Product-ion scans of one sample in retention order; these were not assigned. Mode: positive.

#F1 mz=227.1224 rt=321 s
84.0816; 100 / 96.0838; 46 / 85.0289; 35 / 41.0387; 23 /
70.0678; 23 / 93.0702; 23 / 98.0805; 23 / 110.0730; 23 /
124.0919; 23 / 130.0545; 23 / 43.0184; 12 / 46.0282; 12 /
57.0468; 12 / 77.0421; 12 / 81.0742; 12 / 82.0540; 12 /
83.0577; 12 / 91.0556; 12 / 95.0629; 12 / 97.0477; 12 /
99.0586; 12 / 100.0373; 12 / 103.0109; 12 / 109.0814; 12 /
112.0502; 12 / 113.0088; 12 / 120.0349; 12 / 122.0759; 12 /
126.0581; 12 / 137.1132; 12 / 138.1040; 12 / 140.0780; 12 /
153.0705; 12 / 171.1484; 12 / 180.2042; 12 / 181.0712; 12

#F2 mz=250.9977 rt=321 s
223.9872; 100 / 196.9695; 67 / 250.9944; 13 / 136.0653; 9 /
149.0254; 9 / 59.0544; 4 / 72.0819; 4 / 79.0297; 4 /
82.0095; 4 / 83.9953; 4 / 118.0874; 4 / 132.1464; 4 /
133.0753; 4 / 149.9843; 4 / 153.8905; 4 / 173.0807; 4 /
187.1214; 4 / 188.1205; 4 / 216.1176; 4 / 219.8045; 4 /
225.2489; 4 / 233.0691; 4 / 234.1324; 4 / 240.2794; 4 /
172.0118; 4 / 172.8201; 4 / 179.0402; 4 / 180.1118; 4 /
180.9105; 4 / 181.8038; 4 / 182.0370; 4 / 184.8617; 4 /
185.1083; 4 / 185.9774; 4 / 186.8773; 4 / 190.7938; 4

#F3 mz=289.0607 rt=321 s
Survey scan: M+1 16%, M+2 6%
140.0214; 100 / 186.0291; 83 / 112.0234; 52 / 158.0307; 42 /
243.0540; 34 / 116.0286; 17 / 168.0226; 17 / 246.2148; 17 /
46.0120; 8 / 53.9027; 8 / 55.0499; 8 / 58.9745; 8 /
63.9019; 8 / 81.0729; 8 / 83.0897; 8 / 86.0975; 8 /
86.9590; 8 / 97.8982; 8 / 107.1031; 8 / 117.9698; 8 /
120.1057; 8 / 124.0465; 8 / 124.9623; 8 / 129.1091; 8 /
133.0656; 8 / 137.1724; 8 / 146.9585; 8 / 154.1801; 8 /
164.9021; 8 / 167.0349; 8 / 180.0251; 8 / 182.1470; 8 /
197.0523; 8 / 214.0236; 8 / 215.0467; 8 / 223.9830; 8

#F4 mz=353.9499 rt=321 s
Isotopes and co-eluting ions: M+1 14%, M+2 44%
285.9139; 100 / 341.9177; 34 / 340.9335; 27 / 62.9294; 14 /
90.0553; 14 / 160.9021; 14 / 312.9246; 14 / 313.9148; 14 /
331.2387; 14 / 40.9623; 7 / 58.0639; 7 / 77.9539; 7 /
80.0625; 7 / 105.0751; 7 / 112.0234; 7 / 112.8669; 7 /
117.8447; 7 / 124.0246; 7 / 129.1059; 7 / 154.0946; 7 /
170.8030; 7 / 174.0824; 7 / 180.1194; 7 / 182.0882; 7 /
186.0272; 7 / 190.0549; 7 / 192.1025; 7 / 196.7723; 7 /
202.8090; 7 / 208.0784; 7 / 209.9253; 7 / 217.9914; 7 /
224.1240; 7 / 245.0497; 7 / 250.9677; 7 / 253.9151; 7

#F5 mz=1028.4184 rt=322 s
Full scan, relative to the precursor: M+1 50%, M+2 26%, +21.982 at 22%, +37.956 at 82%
1028.4177; 100 / 285.9092; 2 / 341.9229; 2 / 355.9752; 2 /
515.3013; 2 / 974.9321; 2 / 174.0527; 1 / 178.0543; 1 /
187.1733; 1 / 203.8891; 1 / 208.2589; 1 / 225.0422; 1 /
261.2363; 1 / 263.1957; 1 / 280.2203; 1 / 291.7224; 1 /
292.9094; 1 / 296.0591; 1 / 316.9349; 1 / 317.8137; 1 /
321.9157; 1 / 327.9449; 1 / 346.1797; 1 / 361.3168; 1 /
492.2196; 1 / 506.5180; 1 / 508.7060; 1 / 524.7941; 1 /
636.1978; 1 / 640.1493; 1 / 646.0940; 1 / 650.4022; 1 /
651.9837; 1 / 801.3926; 1 / 804.5148; 1 / 830.4150; 1

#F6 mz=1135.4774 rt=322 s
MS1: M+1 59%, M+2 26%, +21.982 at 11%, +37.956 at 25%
1135.4694; 100 / 1028.4222; 6 / 533.6915; 1

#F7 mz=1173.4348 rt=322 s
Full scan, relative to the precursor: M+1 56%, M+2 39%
1135.4694; 100 / 1173.4298; 98 / 541.4727; 5 / 846.0310; 5 /
1055.8103; 5 / 1136.5115; 5 / 168.1611; 3 / 229.8385; 3 /
276.0554; 3 / 289.0832; 3 / 366.0875; 3 / 379.7516; 3 /
383.0093; 3 / 389.0980; 3 / 393.9142; 3 / 418.0086; 3 /
429.3683; 3 / 437.7872; 3 / 449.7803; 3 / 481.1206; 3 /
482.5520; 3 / 482.8051; 3 / 501.3473; 3 / 532.1990; 3 /
533.8181; 3 / 540.0478; 3 / 557.6552; 3 / 562.4278; 3 /
568.3559; 3 / 700.5243; 3 / 711.7427; 3 / 758.1072; 3 /
773.5743; 3 / 811.9422; 3 / 831.8695; 3 / 863.7327; 3

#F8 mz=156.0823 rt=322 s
110.0744; 100 / 83.0615; 87 / 93.0471; 52 / 82.0527; 29 /
81.0488; 14 / 95.0601; 9 / 64.9714; 8 / 68.0508; 8 /
56.0512; 6 / 111.0956; 3 / 138.0708; 3

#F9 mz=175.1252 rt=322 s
70.0665; 100 / 60.0576; 14 / 116.0709; 3 / 130.1025; 3

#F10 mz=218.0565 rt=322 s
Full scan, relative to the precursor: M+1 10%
84.0468; 100 / 85.0301; 69 / 83.0628; 45 / 100.0232; 25 /
70.0654; 13 / 90.0579; 13 / 98.9760; 13 / 44.0495; 10 /
145.0818; 10 / 146.0313; 10 / 218.0576; 10 / 56.0334; 6 /
58.9918; 6 / 60.0837; 6 / 82.0680; 6 / 86.9943; 6 /
105.0074; 6 / 110.0641; 6 / 128.0731; 6 / 156.0686; 6 /
172.0449; 6 / 200.1159; 6 / 43.0202; 3 / 44.9043; 3 /
56.9598; 3 / 58.0682; 3 / 66.0325; 3 / 72.0842; 3 /
101.0236; 3 / 113.0640; 3 / 113.9939; 3 / 116.0679; 3 /
123.8993; 3 / 126.0391; 3 / 129.0818; 3 / 144.0713; 3

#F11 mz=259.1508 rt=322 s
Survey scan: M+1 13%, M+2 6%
70.0689; 100 / 116.0755; 27 / 158.0960; 27 / 175.1259; 27 /
60.0565; 22 / 110.0729; 16 / 130.1009; 16 / 71.0677; 11 /
88.0738; 11 / 112.0903; 11 / 115.0919; 11 / 134.1051; 11 /
178.0917; 11 / 201.1012; 11 / 245.1507; 11 / 57.0860; 5 /
101.0632; 5 / 102.0531; 5 / 105.9918; 5 / 113.0640; 5 /
113.9399; 5 / 114.0569; 5 / 124.0809; 5 / 128.0079; 5 /
138.0890; 5 / 138.8928; 5 / 140.0829; 5 / 141.0743; 5 /
147.9772; 5 / 149.9773; 5 / 154.1015; 5 / 155.0642; 5 /
156.0318; 5 / 170.0213; 5 / 173.9803; 5 / 184.0142; 5

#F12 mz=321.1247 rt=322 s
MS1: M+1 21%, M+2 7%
104.0562; 100 / 146.0670; 55 / 84.0442; 42 / 102.0588; 42 /
98.0637; 34 / 130.0577; 34 / 148.0644; 34 / 61.0132; 25 /
56.0512; 17 / 53.9120; 8 / 70.0654; 8 / 90.9014; 8 /
108.9816; 8 / 112.0412; 8 / 114.0764; 8 / 119.9163; 8 /
145.0869; 8 / 147.1220; 8 / 154.0439; 8 / 158.1048; 8 /
160.1417; 8 / 189.9967; 8 / 194.8645; 8 / 199.2520; 8 /
204.1419; 8 / 205.1975; 8 / 206.0580; 8 / 209.0525; 8 /
217.8771; 8 / 221.9766; 8 / 230.0621; 8 / 238.1490; 8 /
247.0070; 8 / 269.0739; 8 / 270.7871; 8 / 275.8755; 8

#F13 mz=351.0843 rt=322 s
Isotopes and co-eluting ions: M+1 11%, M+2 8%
112.9758; 100 / 148.0644; 100 / 220.0336; 100 / 257.1455; 100 /
300.9441; 100 / 304.1170; 100 / 351.0865; 100 / 67.0977; 50 /
90.0512; 50 / 100.0710; 50 / 101.0773; 50 / 102.0546; 50 /
104.0590; 50 / 109.9108; 50 / 129.0116; 50 / 144.9092; 50 /
146.0670; 50 / 158.0977; 50 / 165.1312; 50 / 188.9830; 50 /
204.0757; 50 / 206.8334; 50 / 207.0295; 50 / 212.0092; 50 /
227.9906; 50 / 229.0188; 50 / 241.7497; 50 / 260.7231; 50 /
287.9038; 50 / 297.0317; 50 / 309.1421; 50 / 329.8179; 50 /
267.7454; 43 / 267.9478; 43 / 269.1869; 43 / 269.8075; 43

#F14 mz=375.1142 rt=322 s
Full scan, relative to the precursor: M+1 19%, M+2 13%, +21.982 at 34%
70.0677; 100 / 120.0872; 67 / 375.1180; 67 / 55.9156; 33 /
85.9618; 33 / 87.0821; 33 / 89.0140; 33 / 99.1285; 33 /
111.0260; 33 / 126.9068; 33 / 127.9761; 33 / 131.8976; 33 /
136.1062; 33 / 149.1334; 33 / 152.0567; 33 / 159.0534; 33 /
160.9573; 33 / 165.9377; 33 / 171.1152; 33 / 175.1241; 33 /
180.9274; 33 / 183.9265; 33 / 188.8458; 33 / 189.0139; 33 /
209.1297; 33 / 214.1818; 33 / 214.8158; 33 / 218.9572; 33 /
220.1316; 33 / 223.0122; 33 / 227.0240; 33 / 232.0980; 33 /
246.1353; 33 / 250.0956; 33 / 260.1357; 33 / 270.9606; 33

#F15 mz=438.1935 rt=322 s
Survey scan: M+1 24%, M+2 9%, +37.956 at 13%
438.1899; 100 / 113.8919; 9 / 367.1555; 9 / 55.0019; 5 /
66.9367; 5 / 86.9340; 5 / 89.9539; 5 / 118.1438; 5 /
132.0865; 5 / 136.0717; 5 / 138.8348; 5 / 139.9183; 5 /
141.9738; 5 / 144.8212; 5 / 174.1064; 5 / 187.1155; 5 /
197.1291; 5 / 198.8971; 5 / 206.7748; 5 / 219.8731; 5 /
236.0349; 5 / 243.1152; 5 / 249.0853; 5 / 251.0366; 5 /
251.1635; 5 / 252.1177; 5 / 258.8226; 5 / 260.1266; 5 /
265.9088; 5 / 273.1256; 5 / 282.7785; 5 / 284.3357; 5 /
286.1086; 5 / 336.2398; 5 / 340.2382; 5 / 360.1608; 5

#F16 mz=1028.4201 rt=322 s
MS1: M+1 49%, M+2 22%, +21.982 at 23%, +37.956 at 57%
438.1899; 100 / 84.8773; 67 / 89.0618; 67 / 461.9200; 67 /
736.6151; 67 / 207.9729; 33 / 213.0316; 33 / 220.2338; 33 /
223.8840; 33 / 233.0067; 33 / 246.9893; 33 / 247.8780; 33 /
272.7704; 33 / 281.9496; 33 / 293.2797; 33 / 324.2774; 33 /
348.8938; 33 / 363.8052; 33 / 370.0182; 33 / 475.3914; 33 /
475.8328; 33 / 501.3815; 33 / 507.2739; 33 / 631.1667; 33 /
646.2365; 33 / 649.9108; 33 / 742.9949; 33 / 749.6522; 33 /
751.3617; 33 / 763.7162; 33 / 770.9727; 33 / 771.2069; 33 /
778.2126; 33 / 782.7474; 33 / 787.9461; 33 / 822.2579; 33

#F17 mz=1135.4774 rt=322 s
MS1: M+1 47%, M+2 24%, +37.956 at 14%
1135.4828; 100 / 1028.3990; 10 / 265.9845; 2 / 286.7770; 2 /
500.1959; 2 / 627.8311; 2 / 655.1881; 2 / 1131.9811; 2 /
166.8550; 1 / 178.7976; 1 / 185.9140; 1 / 216.1051; 1 /
234.7778; 1 / 237.7653; 1 / 241.2649; 1 / 253.0245; 1 /
394.8433; 1 / 438.7608; 1 / 438.8933; 1 / 439.4853; 1 /
439.8742; 1 / 475.5355; 1 / 480.0820; 1 / 485.8885; 1 /
487.8669; 1 / 506.1161; 1 / 509.5904; 1 / 517.5141; 1 /
522.7031; 1 / 536.1354; 1 / 537.4965; 1 / 691.0671; 1 /
716.7676; 1 / 732.7487; 1 / 750.6877; 1 / 954.1776; 1

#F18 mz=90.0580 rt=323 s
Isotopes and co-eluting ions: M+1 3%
44.0514; 100

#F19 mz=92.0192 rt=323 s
44.0505; 100 / 42.0333; 4 / 43.0434; 3 / 44.9995; 3

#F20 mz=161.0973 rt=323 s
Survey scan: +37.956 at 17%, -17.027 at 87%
84.0456; 100 / 68.0509; 79 / 86.0623; 54 / 58.0672; 14 /
56.0524; 8 / 101.0803; 8 / 98.0639; 6 / 116.0741; 6 /
144.0732; 6 / 41.0433; 4 / 70.0667; 4 / 85.0264; 4 /
102.0604; 4

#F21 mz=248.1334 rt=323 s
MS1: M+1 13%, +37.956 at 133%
74.0605; 100 / 130.0531; 91 / 98.9790; 70 / 85.0303; 49 /
170.0509; 49 / 84.0456; 37 / 128.0049; 37 / 147.0813; 37 /
44.0496; 12 / 56.0524; 12 / 56.9662; 12 / 59.0232; 12 /
70.0714; 12 / 82.0172; 12 / 82.9835; 12 / 85.9568; 12 /
86.0649; 12 / 107.0756; 12 / 109.9979; 12 / 115.1403; 12 /
132.0076; 12 / 145.9823; 12 / 163.0289; 12 / 171.0107; 12 /
179.0912; 12 / 218.1244; 12 / 229.9112; 12 / 165.0196; 10 /
165.1604; 10 / 166.9842; 10 / 172.0120; 10 / 175.0685; 10 /
176.1375; 10 / 177.1854; 10 / 183.0245; 10 / 185.1104; 10

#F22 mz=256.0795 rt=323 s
124.0451; 100 / 98.9734; 50 / 128.0049; 50 / 45.0335; 25 /
49.0324; 25 / 49.9101; 25 / 60.0838; 25 / 65.0734; 25 /
85.0380; 25 / 94.0558; 25 / 96.8804; 25 / 102.0178; 25 /
106.0919; 25 / 107.8930; 25 / 110.0746; 25 / 116.0378; 25 /
123.0547; 25 / 137.0870; 25 / 140.0815; 25 / 157.1963; 25 /
166.8680; 25 / 171.1799; 25 / 171.9843; 25 / 174.0770; 25 /
208.9797; 25 / 226.9142; 25 / 240.9510; 25 / 246.2173; 25 /
167.1204; 21 / 187.1639; 21 / 188.1091; 21 / 188.9736; 21 /
190.0435; 21 / 190.9202; 21 / 191.0251; 21 / 191.7912; 21

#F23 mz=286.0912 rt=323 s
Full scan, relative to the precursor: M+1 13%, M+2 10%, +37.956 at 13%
94.9315; 100 / 109.9950; 50 / 44.9741; 25 / 58.9972; 25 /
70.0643; 25 / 72.8896; 25 / 81.0692; 25 / 82.0656; 25 /
91.0906; 25 / 97.0797; 25 / 97.9832; 25 / 102.1073; 25 /
107.0508; 25 / 111.0721; 25 / 118.1150; 25 / 119.8934; 25 /
122.0652; 25 / 127.9986; 25 / 132.0577; 25 / 136.0720; 25 /
156.0320; 25 / 163.9705; 25 / 181.8533; 25 / 195.8647; 25 /
202.1013; 25 / 214.9644; 25 / 221.1131; 25 / 240.0749; 25 /
245.0873; 25 / 252.1315; 25 / 257.2338; 25 / 261.9503; 25 /
269.0766; 25 / 269.7502; 25 / 272.2697; 25 / 284.2769; 25

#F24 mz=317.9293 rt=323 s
133.9312; 100 / 128.0065; 33 / 161.9701; 33 / 182.8838; 22 /
209.9071; 22 / 217.0547; 22 / 225.9267; 22 / 52.9444; 11 /
53.9647; 11 / 92.8846; 11 / 136.0457; 11 / 147.9809; 11 /
162.9751; 11 / 172.8572; 11 / 179.9932; 11 / 183.8982; 11 /
186.9448; 11 / 188.0050; 11 / 191.0076; 11 / 199.1274; 11 /
200.8406; 11 / 224.8296; 11 / 229.1064; 11 / 229.9218; 11 /
232.1819; 11 / 247.9736; 11 / 250.2560; 11 / 256.9319; 11 /
283.1454; 11 / 301.1104; 11 / 305.9436; 11 / 205.0006; 9 /
205.2200; 9 / 208.9066; 9 / 209.1443; 9 / 219.8714; 9

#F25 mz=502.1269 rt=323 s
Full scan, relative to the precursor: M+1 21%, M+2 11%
258.0662; 100 / 243.0520; 31 / 155.0330; 25 / 168.0173; 19 /
296.0642; 19 / 324.0679; 19 / 399.0973; 19 / 123.0578; 12 /
140.0232; 12 / 151.0482; 12 / 197.0387; 12 / 212.0505; 12 /
245.0741; 12 / 257.8856; 12 / 132.0432; 6 / 170.1004; 6 /
173.8434; 6 / 176.8806; 6 / 183.0435; 6 / 184.1327; 6 /
185.9450; 6 / 192.8924; 6 / 198.0006; 6 / 199.0699; 6 /
201.9994; 6 / 202.9933; 6 / 208.0847; 6 / 209.0345; 6 /
213.0196; 6 / 215.0572; 6 / 227.0963; 6 / 227.9634; 6 /
239.1112; 6 / 240.0618; 6 / 240.2491; 6 / 358.9302; 6

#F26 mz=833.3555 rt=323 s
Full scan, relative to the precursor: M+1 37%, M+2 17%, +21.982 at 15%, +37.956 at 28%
833.3586; 100 / 324.0603; 1 / 830.7803; 1 / 54.9718; 1 /
76.1088; 1 / 96.9385; 1 / 123.0531; 1 / 171.0861; 1 /
185.9373; 1 / 194.2200; 1 / 212.0587; 1 / 231.7881; 1 /
258.0662; 1 / 281.0493; 1 / 294.1280; 1 / 296.0763; 1 /
332.9242; 1 / 337.9743; 1 / 356.0764; 1 / 388.8572; 1 /
399.0776; 1 / 400.4011; 1 / 427.0799; 1 / 428.0796; 1 /
478.2278; 1 / 490.7059; 1 / 491.9644; 1 / 561.2757; 1 /
572.7002; 1 / 578.1548; 1 / 580.1943; 1 / 613.8290; 1 /
648.0001; 1 / 649.1919; 1 / 660.9358; 1 / 668.2942; 1

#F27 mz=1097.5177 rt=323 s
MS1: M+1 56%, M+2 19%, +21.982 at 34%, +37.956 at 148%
1097.5148; 100 / 833.3626; 55 / 216.8643; 5 / 281.3227; 5 /
342.7397; 5 / 820.8010; 5 / 170.2214; 2 / 179.1871; 2 /
196.9401; 2 / 239.2090; 2 / 258.0075; 2 / 269.9049; 2 /
292.7654; 2 / 302.2333; 2 / 315.0641; 2 / 323.6557; 2 /
332.6704; 2 / 423.4919; 2 / 432.0666; 2 / 464.8159; 2 /
480.7943; 2 / 486.0597; 2 / 516.2849; 2 / 519.9700; 2 /
520.1944; 2 / 533.6108; 2 / 538.9221; 2 / 549.1921; 2 /
549.4029; 2 / 549.9631; 2 / 653.1547; 2 / 653.4061; 2 /
700.2349; 2 / 707.2737; 2 / 732.7233; 2 / 777.7945; 2

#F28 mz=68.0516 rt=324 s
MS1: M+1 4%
41.0433; 100 / 42.0369; 100 / 68.0509; 100 / 48.0785; 50 /
51.3410; 50 / 51.6617; 50 / 54.0008; 50 / 59.3356; 50 /
63.5923; 50 / 40.0206; 43 / 42.9438; 43 / 44.9373; 43 /
46.9375; 43 / 50.0154; 43 / 52.9617; 43 / 54.9697; 43 /
56.0471; 43 / 56.1934; 43 / 56.5047; 43 / 57.3327; 43 /
57.9056; 43 / 58.1990; 43 / 58.5598; 43 / 58.9346; 43 /
59.4786; 43 / 59.6803; 43 / 60.4045; 43 / 60.8915; 43 /
61.2914; 43 / 61.6528; 43 / 61.8759; 43 / 62.0551; 43 /
62.9250; 43

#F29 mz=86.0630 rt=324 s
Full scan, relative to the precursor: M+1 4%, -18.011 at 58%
68.0509; 100 / 41.0406; 24 / 42.0360; 12 / 43.0424; 12 /
44.0505; 12 / 56.0513; 12 / 58.0693; 12 / 40.0669; 5 /
42.9401; 5 / 44.9872; 5 / 46.9683; 5 / 54.0008; 5 /
60.0097; 5 / 62.0352; 5 / 63.0432; 5 / 64.9782; 5 /
68.9384; 5 / 71.0452; 5 / 71.9460; 5 / 73.8744; 5 /
74.9813; 5 / 75.9862; 5 / 78.0793; 5 / 79.0672; 5 /
80.9439; 5 / 81.9574; 5 / 82.9899; 5 / 86.0623; 5

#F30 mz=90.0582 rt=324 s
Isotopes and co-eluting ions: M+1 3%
44.0505; 100

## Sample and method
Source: Homo sapiens
Acquired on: ABI Sciex 6600 TripleTOF
Genotype: YEATS7 knockdown
Strain: MCF-7
Material: breast cancer cells
Sample: chromatography: Reversed phase; ACQUITY UPLC BEH Amide (100 x 2.1mm,1.7um); sample source: MCF-7 cell
Title: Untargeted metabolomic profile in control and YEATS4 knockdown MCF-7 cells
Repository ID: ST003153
